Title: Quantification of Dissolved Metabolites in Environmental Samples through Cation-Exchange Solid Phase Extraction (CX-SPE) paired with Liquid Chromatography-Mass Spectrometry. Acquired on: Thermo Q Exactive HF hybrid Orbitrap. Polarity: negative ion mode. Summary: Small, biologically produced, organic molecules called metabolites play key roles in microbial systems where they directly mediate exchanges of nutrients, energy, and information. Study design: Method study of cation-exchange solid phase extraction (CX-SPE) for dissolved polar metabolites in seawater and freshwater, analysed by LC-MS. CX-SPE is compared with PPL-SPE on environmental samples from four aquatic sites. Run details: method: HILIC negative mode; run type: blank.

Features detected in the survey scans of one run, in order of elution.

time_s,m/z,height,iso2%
1016,190.062,4.0e4,-
1016,189.041,4.0e4,-
1016,190.081,3.5e4,-
1016,244.084,3.5e4,-
1016,246.100,3.4e4,-
1018,125.899,5.1e4,-
1022,61.002,1.9e5,-
1022,227.105,3.4e4,-
1022,151.070,3.3e4,-
1023,298.914,4.5e4,-
1023,360.889,3.8e4,-
1025,141.000,1.4e5,-
1025,339.905,3.7e4,-
1026,114.935,8.7e4,-
1026,212.017,6.3e4,-
1027,61.016,2.1e5,-
1028,156.041,3.5e4,-
1030,160.070,4.6e4,-
1030,206.068,3.5e4,-
1031,96.019,3.7e4,-
1032,220.936,4.0e4,-
1033,220.084,3.9e4,-
1033,189.041,3.4e4,-
1033,108.044,3.4e4,-
1035,61.017,1.5e5,-
1035,298.914,4.0e4,-
1035,131.043,3.5e4,-
1037,112.998,5.9e4,-
1037,239.140,3.6e4,-
1038,61.027,7.3e4,-
1039,61.116,1.2e5,-
1039,61.998,7.8e4,-
1039,209.009,6.4e4,-
1041,212.019,5.5e4,-
1042,218.105,4.2e4,-
1043,61.001,2.3e5,-
1043,61.006,4.4e4,-
1044,134.894,7.7e4,-
1047,136.942,3.5e4,-
1049,159.011,3.4e4,-
1050,250.948,1.3e5,-
1053,93.034,1.8e5,-
1053,227.029,4.4e4,-
1053,360.888,4.3e4,-
1053,186.067,3.9e4,-
1053,112.051,3.8e4,-
1053,223.073,3.7e4,-
1053,131.061,3.4e4,-
1054,92.049,2.2e5,-
1054,211.063,3.7e4,-
1054,215.083,3.5e4,-
1055,84.027,8.7e4,-
1055,131.043,4.6e4,-
1055,296.823,4.6e4,-
1055,136.942,4.5e4,-
1055,267.100,4.2e4,-
1055,269.116,3.7e4,-
1055,96.019,3.5e4,-
1055,234.100,3.4e4,-
1055,206.068,3.4e4,-
1055,134.054,3.3e4,-
1056,227.105,4.6e4,-
1056,93.020,4.6e4,-
1056,312.011,3.5e4,-
1057,198.954,8.8e4,-
1057,320.896,5.7e4,-
1057,212.235,4.6e4,-
1057,224.094,4.0e4,-
1057,156.041,4.0e4,-
1057,118.004,3.7e4,-
1057,257.116,3.6e4,-
1057,151.070,3.3e4,-
1058,61.116,1.3e5,-
1058,89.023,6.2e4,-
1058,75.993,4.0e4,-
1058,136.942,3.7e4,-
1059,139.014,3.7e4,-
1060,82.960,4.2e4,-
1061,68.024,4.7e4,-
1062,214.080,2.4e5,-
1062,141.000,1.4e5,-
1062,61.115,1.2e5,-
1063,212.016,6.5e4,-
1064,61.001,2.2e5,-
1064,85.003,3.4e4,-
1065,61.027,7.3e4,-
1065,180.041,4.0e4,-
1065,197.083,3.5e4,-
1065,176.941,3.3e4,-
1066,212.132,7.8e4,-
1066,110.939,5.9e4,-
1067,61.010,4.1e4,-
1068,156.041,5.5e4,-
1069,157.011,8.2e4,-
1071,101.060,1.2e5,-
1071,252.100,4.7e4,-
1071,206.068,4.2e4,-
1071,108.032,3.8e4,-
1071,127.014,3.5e4,-
1071,92.013,3.5e4,-
